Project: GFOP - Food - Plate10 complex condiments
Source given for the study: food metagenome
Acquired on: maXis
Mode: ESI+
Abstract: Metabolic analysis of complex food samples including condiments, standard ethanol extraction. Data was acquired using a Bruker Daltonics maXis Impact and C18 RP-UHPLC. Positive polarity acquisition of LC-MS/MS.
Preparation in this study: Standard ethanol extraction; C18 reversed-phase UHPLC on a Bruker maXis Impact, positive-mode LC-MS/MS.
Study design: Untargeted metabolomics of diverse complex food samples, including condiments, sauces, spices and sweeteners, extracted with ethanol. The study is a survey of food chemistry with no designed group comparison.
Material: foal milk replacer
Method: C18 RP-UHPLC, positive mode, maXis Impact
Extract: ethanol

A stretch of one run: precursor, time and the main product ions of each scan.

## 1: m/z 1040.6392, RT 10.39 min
S [20-100%]:
575.509 / 576.512 / 794.540
M [5-20%]:
220.039 / 466.135 / 577.516 / 795.546 / 1040.638
W [0-5%]:
250.050 / 448.124 / 796.546 / 824.555 / 1022.625

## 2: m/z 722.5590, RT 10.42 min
S [20-100%]:
722.561
M [5-20%]:
184.076
W [0-5%]:
306.284 / 585.501 / 599.509 / 621.495

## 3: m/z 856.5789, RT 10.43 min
S [20-100%]:
283.022 / 599.508 / 600.513
M [5-20%]:
263.239 / 573.496 / 575.510 / 601.515 / 854.634
W [0-5%]:
142.085 / 160.099 / 184.074 / 222.057 / 240.065 / 557.497 / 576.521 / 820.559 / 838.567 / 839.556

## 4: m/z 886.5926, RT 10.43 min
S [20-100%]:
234.054 / 599.509 / 600.513 / 722.561
M [5-20%]:
263.237 / 587.511 / 601.513 / 723.564 / 832.558 / 833.565
W [0-5%]:
133.098 / 172.100 / 235.057 / 264.279 / 288.086 / 307.264 / 607.250 / 834.558

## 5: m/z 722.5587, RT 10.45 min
S [20-100%]:
722.560
W [0-5%]:
120.966 / 184.075 / 542.500 / 585.494 / 621.489

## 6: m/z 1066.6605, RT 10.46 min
S [20-100%]:
601.525 / 602.528 / 820.556
M [5-20%]:
220.039 / 466.135 / 488.117 / 599.509 / 603.533 / 821.561 / 1063.628 / 1066.656
W [0-5%]:
250.049 / 350.148 / 390.140 / 448.123 / 822.564 / 1048.642 / 1062.629

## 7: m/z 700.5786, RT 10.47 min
S [20-100%]:
264.271 / 265.274
M [5-20%]:
184.075 / 252.271 / 282.281 / 502.504 / 520.514 / 521.517 / 682.568
W [0-5%]:
236.240 / 283.286 / 490.502 / 503.506 / 683.571

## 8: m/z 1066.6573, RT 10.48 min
S [20-100%]:
601.525 / 602.529 / 820.558
M [5-20%]:
220.039 / 466.135 / 488.118 / 599.507 / 603.533 / 821.557 / 1063.630 / 1066.650
W [0-5%]:
250.051 / 268.062 / 390.137 / 448.123 / 822.565 / 850.569 / 1048.646

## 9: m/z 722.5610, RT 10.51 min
S [20-100%]:
184.074 / 722.564
M [5-20%]:
262.254 / 264.272 / 539.520 / 546.523 / 599.509 / 600.512 / 621.491 / 622.499 / 664.475

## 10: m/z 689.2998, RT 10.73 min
S [20-100%]:
195.088 / 521.384
M [5-20%]:
522.388 / 547.474
W [0-5%]:
196.089 / 355.285 / 377.269 / 548.485

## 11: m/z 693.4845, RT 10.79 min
S [20-100%]:
195.089 / 522.389
M [5-20%]:
196.093 / 521.389 / 523.382 / 599.509
W [0-5%]:
690.512

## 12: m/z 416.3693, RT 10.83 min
S [20-100%]:
150.069 / 151.076 / 152.081 / 191.108 / 416.370
M [5-20%]:
177.092
W [0-5%]:
122.074 / 123.082 / 149.025 / 164.084 / 205.119 / 373.317

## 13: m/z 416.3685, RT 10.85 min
S [20-100%]:
151.077 / 416.368
M [5-20%]:
122.074 / 150.068 / 152.081 / 177.092 / 191.106
W [0-5%]:
149.092 / 153.055 / 162.062 / 164.086 / 192.110

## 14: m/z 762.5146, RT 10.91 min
S [20-100%]:
120.966 / 164.009 / 599.509 / 600.512 / 621.491 / 622.493 / 623.505 / 719.468 / 762.511
M [5-20%]:
107.085 / 439.223 / 457.233 / 624.506 / 720.470 / 721.474 / 759.592 / 760.579
W [0-5%]:
339.290

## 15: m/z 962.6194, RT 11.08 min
S [20-100%]:
307.265 / 309.283 / 962.623
M [5-20%]:
89.060 / 133.087 / 308.271 / 309.246 / 310.289 / 337.280 / 341.301 / 603.541

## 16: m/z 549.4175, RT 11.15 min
S [20-100%]:
355.287 / 549.418
M [5-20%]:
127.113 / 155.145 / 356.291 / 377.269 / 383.318 / 405.301
W [0-5%]:
71.086 / 81.070 / 85.102 / 95.087 / 137.133 / 156.146 / 357.298 / 378.274 / 384.319 / 406.299

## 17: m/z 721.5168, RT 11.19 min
S [20-100%]:
195.088 / 550.422
M [5-20%]:
196.093 / 549.417 / 551.423
W [0-5%]:
355.286 / 378.274 / 383.321 / 406.304

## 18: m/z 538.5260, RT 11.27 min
S [20-100%]:
264.271 / 282.282
M [5-20%]:
252.271 / 265.274
W [0-5%]:
253.273 / 266.276 / 283.284 / 336.805 / 381.804 / 426.800 / 471.794 / 489.810 / 520.509 / 521.517 / 535.427 / 536.445

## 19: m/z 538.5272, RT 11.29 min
S [20-100%]:
264.272
M [5-20%]:
252.270 / 265.275 / 282.282 / 381.798 / 426.797 / 520.513 / 521.516 / 535.438
W [0-5%]:
283.287 / 318.793 / 336.800 / 363.794 / 471.803 / 489.811 / 536.577

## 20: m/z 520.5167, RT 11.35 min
S [20-100%]:
264.271 / 265.274
M [5-20%]:
252.271 / 282.283
W [0-5%]:
236.239 / 256.267 / 283.281

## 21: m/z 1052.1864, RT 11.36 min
S [20-100%]:
309.282 / 1052.189
M [5-20%]:
133.088 / 307.268 / 310.285 / 613.438 / 1050.209
W [0-5%]:
177.114 / 265.254 / 309.225 / 311.289 / 745.509 / 964.628 / 1049.082 / 1049.211 / 1049.430 / 1049.708 / 1050.106

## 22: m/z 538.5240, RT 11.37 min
S [20-100%]:
264.272 / 265.274
M [5-20%]:
236.240 / 252.271 / 282.282
W [0-5%]:
253.274 / 283.284 / 520.515

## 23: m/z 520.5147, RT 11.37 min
S [20-100%]:
264.271 / 265.276
M [5-20%]:
236.240 / 252.271 / 282.284 / 506.528
W [0-5%]:
270.325 / 381.343 / 517.375

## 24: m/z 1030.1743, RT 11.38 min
S [20-100%]:
309.282 / 1030.174
M [5-20%]:
133.086 / 310.285
W [0-5%]:
149.132 / 177.115 / 265.254 / 307.266 / 308.267 / 525.294 / 613.428 / 942.111 / 942.626 / 951.123 / 1008.167 / 1027.198 / 1027.692 / 1028.194

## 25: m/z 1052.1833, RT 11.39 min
S [20-100%]:
309.281 / 1052.190
M [5-20%]:
133.085 / 307.265 / 310.285 / 964.140 / 964.635 / 1049.204 / 1049.720
W [0-5%]:
263.240 / 393.209 / 481.264 / 963.624 / 965.131 / 973.137 / 985.646 / 986.642 / 1041.202

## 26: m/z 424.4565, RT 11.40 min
S [20-100%]:
424.457
M [5-20%]:
200.204
W [0-5%]:
172.170 / 201.208 / 228.235 / 256.272 / 284.297

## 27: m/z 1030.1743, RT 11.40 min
S [20-100%]:
309.281 / 1030.175
M [5-20%]:
133.086 / 307.265 / 310.284 / 942.621
W [0-5%]:
311.293 / 349.184 / 353.310 / 437.238 / 481.262 / 525.295 / 942.121 / 1007.654 / 1008.167 / 1027.189 / 1027.693 / 1028.208

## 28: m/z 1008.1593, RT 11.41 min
S [20-100%]:
309.282 / 1008.164
M [5-20%]:
307.266 / 310.286 / 1005.683
W [0-5%]:
133.088 / 177.113 / 265.255 / 311.288 / 437.246 / 745.511 / 928.613 / 929.123 / 941.627 / 1004.719 / 1005.067 / 1005.392 / 1006.186

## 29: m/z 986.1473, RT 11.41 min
S [20-100%]:
309.282 / 986.148
M [5-20%]:
133.088 / 307.264 / 310.285
W [0-5%]:
131.071 / 175.100 / 177.114 / 265.256 / 481.271 / 525.377 / 613.436 / 819.568 / 820.560 / 963.633 / 983.172 / 983.676 / 984.172

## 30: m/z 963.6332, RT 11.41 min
S [20-100%]:
309.282 / 310.285 / 960.151 / 960.651 / 963.630
M [5-20%]:
307.267 / 959.645 / 961.159 / 961.656
W [0-5%]:
133.087 / 311.289 / 437.239 / 784.490 / 961.532

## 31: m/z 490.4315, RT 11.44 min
S [20-100%]:
165.092 / 207.103
M [5-20%]:
135.079 / 147.080 / 149.096 / 166.096 / 208.108
W [0-5%]:
111.117 / 137.099 / 153.094 / 209.109 / 431.399 / 473.401

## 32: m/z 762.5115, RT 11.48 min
S [20-100%]:
120.968 / 164.010 / 599.507 / 600.512 / 621.492 / 622.496 / 719.470 / 762.514
M [5-20%]:
439.226 / 601.509 / 623.503 / 639.502 / 720.479 / 721.478 / 759.490 / 760.514 / 760.851
W [0-5%]:
706.646

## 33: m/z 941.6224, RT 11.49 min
S [20-100%]:
309.282 / 941.621
M [5-20%]:
310.284
W [0-5%]:
133.085 / 265.255 / 305.156 / 307.264 / 311.290 / 481.265 / 481.370 / 525.290 / 570.350 / 613.435 / 701.492 / 875.581 / 919.598 / 939.134 / 939.641

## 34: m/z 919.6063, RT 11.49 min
S [20-100%]:
309.283 / 919.606
M [5-20%]:
307.267 / 310.286
W [0-5%]:
133.088 / 236.238 / 247.245 / 261.132 / 265.258 / 311.292 / 437.246 / 481.272 / 525.388 / 576.579 / 784.503 / 832.061 / 917.128 / 917.622

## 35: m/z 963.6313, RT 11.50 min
S [20-100%]:
309.282 / 963.633
M [5-20%]:
133.086 / 307.269 / 310.284 / 875.575 / 876.079 / 876.582 / 877.082 / 897.591 / 961.650
W [0-5%]:
265.252 / 287.149 / 898.095 / 941.622 / 942.131 / 960.153 / 960.656

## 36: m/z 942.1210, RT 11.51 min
S [20-100%]:
309.281 / 942.122
M [5-20%]:
307.266 / 310.284
W [0-5%]:
109.105 / 133.087 / 263.231 / 308.271 / 309.227 / 393.215 / 854.063 / 854.565 / 863.077 / 875.571 / 876.078 / 898.097 / 919.607 / 939.643

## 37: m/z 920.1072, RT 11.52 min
S [20-100%]:
309.282 / 920.106
M [5-20%]:
310.282
W [0-5%]:
133.088 / 236.236 / 265.259 / 307.268 / 309.223 / 311.292 / 481.262 / 576.581 / 745.516 / 784.489 / 897.600 / 917.124 / 917.634 / 918.125 / 918.557

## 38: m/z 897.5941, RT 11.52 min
S [20-100%]:
309.282 / 897.592
M [5-20%]:
310.283
W [0-5%]:
177.110 / 263.240 / 265.255 / 307.260 / 311.288 / 326.060 / 335.302 / 481.358 / 525.381 / 784.489 / 818.540 / 875.580 / 895.115

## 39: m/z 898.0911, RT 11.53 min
S [20-100%]:
309.282 / 898.095
M [5-20%]:
307.261 / 310.286
W [0-5%]:
95.079 / 133.087 / 265.256 / 290.040 / 308.267 / 326.061 / 437.227 / 601.529 / 896.127 / 896.578

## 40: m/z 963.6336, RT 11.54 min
S [20-100%]:
309.282 / 875.580 / 876.077 / 963.633
M [5-20%]:
307.264 / 310.285 / 613.349 / 853.553 / 876.584 / 877.093 / 877.587 / 897.589 / 898.089 / 898.608 / 960.152 / 960.665 / 961.159 / 961.666

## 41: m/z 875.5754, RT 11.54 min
S [20-100%]:
309.281 / 875.580
M [5-20%]:
310.284 / 575.507 / 576.510
W [0-5%]:
247.244 / 265.252 / 266.261 / 283.026 / 601.535 / 639.504 / 707.640 / 872.584 / 873.091

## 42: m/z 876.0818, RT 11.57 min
S [20-100%]:
309.281 / 876.081
M [5-20%]:
310.284 / 575.512
W [0-5%]:
133.090 / 177.115 / 265.257 / 283.024 / 307.266 / 311.286 / 576.518 / 639.485 / 640.491 / 872.583 / 873.000 / 873.092 / 873.599 / 874.091

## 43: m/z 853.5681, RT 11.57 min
S [20-100%]:
309.283 / 853.566
M [5-20%]:
283.024 / 310.285
W [0-5%]:
121.101 / 133.090 / 575.516 / 784.493 / 850.549

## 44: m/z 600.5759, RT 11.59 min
S [20-100%]:
121.065 / 138.092 / 600.578
M [5-20%]:
122.068

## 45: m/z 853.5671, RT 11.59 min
S [20-100%]:
309.284 / 853.567
M [5-20%]:
310.285 / 784.491
W [0-5%]:
280.054 / 283.021 / 307.277 / 575.504 / 601.523 / 639.500

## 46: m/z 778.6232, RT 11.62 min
S [20-100%]:
778.625
W [0-5%]:
184.076 / 283.266 / 613.487 / 639.518 / 775.516

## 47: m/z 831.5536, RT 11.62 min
S [20-100%]:
309.281 / 831.554
M [5-20%]:
310.285 / 575.497 / 778.625
W [0-5%]:
265.255 / 829.057 / 829.618

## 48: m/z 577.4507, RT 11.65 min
S [20-100%]:
383.320 / 577.449
M [5-20%]:
155.145 / 355.288 / 384.322 / 405.300
W [0-5%]:
95.086 / 385.334 / 406.303 / 411.353 / 575.412

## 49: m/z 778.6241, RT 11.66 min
S [20-100%]:
778.626
M [5-20%]:
184.076
W [0-5%]:
236.240 / 264.270 / 577.452

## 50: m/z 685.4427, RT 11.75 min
S [20-100%]:
685.443
W [0-5%]:
496.272 / 497.277 / 552.338 / 553.341 / 609.399 / 665.466

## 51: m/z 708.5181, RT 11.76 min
S [20-100%]:
495.272 / 496.275 / 551.334 / 552.337 / 607.397 / 608.401 / 663.461 / 664.461
M [5-20%]:
439.204 / 553.341 / 609.400 / 665.468
W [0-5%]:
440.213 / 497.277 / 708.518

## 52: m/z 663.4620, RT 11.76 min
S [20-100%]:
439.209 / 495.271 / 496.273 / 551.334 / 552.338 / 607.398
M [5-20%]:
383.145 / 440.211 / 497.277 / 608.402 / 663.465
W [0-5%]:
553.339 / 609.402

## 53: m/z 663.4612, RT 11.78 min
S [20-100%]:
439.208 / 495.271 / 496.275 / 551.334 / 552.339 / 607.399 / 663.461
M [5-20%]:
383.144 / 440.210 / 497.279 / 553.337 / 608.402
W [0-5%]:
307.115 / 363.175 / 384.151 / 441.217 / 608.349 / 609.408

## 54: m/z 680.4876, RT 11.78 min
S [20-100%]:
495.272 / 496.273 / 551.334 / 552.339 / 607.397 / 608.401 / 663.460 / 664.465
M [5-20%]:
439.211 / 553.338 / 609.406 / 665.465
W [0-5%]:
383.145 / 440.209 / 497.275

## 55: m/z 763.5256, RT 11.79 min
S [20-100%]:
101.072 / 164.009 / 621.495
M [5-20%]:
102.072 / 120.965 / 599.506 / 622.496 / 719.469 / 720.470 / 763.517
W [0-5%]:
439.228 / 457.240 / 600.516 / 601.516 / 623.506 / 664.323

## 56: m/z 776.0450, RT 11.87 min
S [20-100%]:
309.281 / 310.283
M [5-20%]:
184.076 / 309.230 / 773.536 / 773.584 / 776.044

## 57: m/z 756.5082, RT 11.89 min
S [20-100%]:
309.282 / 756.506
M [5-20%]:
310.284 / 589.485
W [0-5%]:
184.074 / 578.599 / 579.605 / 590.478 / 596.606 / 621.484 / 753.497 / 754.023 / 754.520

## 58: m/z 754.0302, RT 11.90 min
S [20-100%]:
309.283
M [5-20%]:
184.077 / 310.287 / 578.598 / 589.483 / 590.487 / 615.501 / 750.517 / 750.842
W [0-5%]:
247.244 / 311.294 / 596.601 / 616.511 / 701.505 / 751.521

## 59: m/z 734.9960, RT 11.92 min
S [20-100%]:
309.282 / 734.996
M [5-20%]:
310.285 / 599.505
W [0-5%]:
120.962 / 164.011 / 311.293 / 595.466 / 615.508 / 693.460 / 732.017 / 732.524

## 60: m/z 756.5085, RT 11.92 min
S [20-100%]:
309.281 / 756.508
M [5-20%]:
310.285 / 578.591 / 579.615 / 589.485 / 596.606
W [0-5%]:
120.961 / 184.074 / 256.267 / 265.257 / 274.277 / 311.291 / 579.582 / 590.487 / 621.491 / 754.528 / 754.827

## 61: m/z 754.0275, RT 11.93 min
S [20-100%]:
309.283 / 310.286 / 578.585 / 615.497
M [5-20%]:
184.077 / 256.266 / 311.301 / 579.591 / 589.479 / 596.609 / 616.504 / 750.509 / 750.857 / 752.520

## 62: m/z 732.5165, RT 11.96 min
S [20-100%]:
309.282 / 310.283 / 563.473 / 729.566
M [5-20%]:
164.008 / 265.254 / 311.290 / 615.509 / 616.495 / 730.530 / 730.577 / 732.520
W [0-5%]:
247.240 / 283.265 / 309.218 / 564.481 / 729.488

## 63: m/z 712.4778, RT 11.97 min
S [20-100%]:
309.282 / 712.482
M [5-20%]:
310.286
W [0-5%]:
107.083 / 135.115 / 265.255 / 552.331 / 573.497 / 574.500 / 641.462 / 641.519 / 642.517

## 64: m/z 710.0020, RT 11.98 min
S [20-100%]:
309.282 / 310.283 / 641.517
M [5-20%]:
495.273 / 551.339 / 573.489 / 607.404 / 642.528 / 663.461
W [0-5%]:
552.336 / 608.397 / 664.466 / 710.006

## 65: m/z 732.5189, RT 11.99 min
S [20-100%]:
309.281 / 310.286 / 563.470
M [5-20%]:
283.262 / 311.300 / 564.473 / 615.499 / 729.574 / 730.569

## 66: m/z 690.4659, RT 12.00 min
S [20-100%]:
309.283 / 690.467
M [5-20%]:
310.285
W [0-5%]:
135.120 / 265.251 / 563.472 / 686.812 / 687.136 / 687.464

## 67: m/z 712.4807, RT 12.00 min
S [20-100%]:
309.282 / 712.481
M [5-20%]:
310.287 / 573.492 / 641.520 / 642.519
W [0-5%]:
265.257 / 311.296 / 552.331 / 589.491 / 643.519 / 664.461 / 709.462 / 710.811

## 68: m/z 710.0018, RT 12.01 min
S [20-100%]:
309.282 / 310.286 / 641.520 / 642.524
M [5-20%]:
95.085 / 311.293 / 551.336 / 573.497 / 607.399 / 643.524 / 663.459 / 706.491 / 706.812
W [0-5%]:
200.235 / 552.335

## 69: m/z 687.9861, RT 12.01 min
S [20-100%]:
309.283
M [5-20%]:
310.288 / 563.474 / 685.444 / 686.448
W [0-5%]:
135.116 / 265.248 / 311.290 / 616.509

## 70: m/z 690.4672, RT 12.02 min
S [20-100%]:
309.282 / 690.467
M [5-20%]:
310.285
W [0-5%]:
121.103 / 265.259 / 686.811 / 687.134 / 687.455 / 687.492

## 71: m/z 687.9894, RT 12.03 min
S [20-100%]:
309.283 / 310.286 / 685.442
M [5-20%]:
121.099 / 265.257 / 686.446
W [0-5%]:
311.290 / 616.499 / 685.375

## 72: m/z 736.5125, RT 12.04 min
S [20-100%]:
309.283 / 599.509 / 734.493 / 734.998 / 736.509
M [5-20%]:
95.086 / 164.009 / 263.239 / 283.265 / 310.285 / 311.295 / 595.482 / 600.508 / 615.509
W [0-5%]:
573.490 / 710.808

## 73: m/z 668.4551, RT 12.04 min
S [20-100%]:
668.453
M [5-20%]:
309.281
W [0-5%]:
310.283

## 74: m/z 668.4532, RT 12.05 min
S [20-100%]:
668.455
M [5-20%]:
309.283
W [0-5%]:
310.286
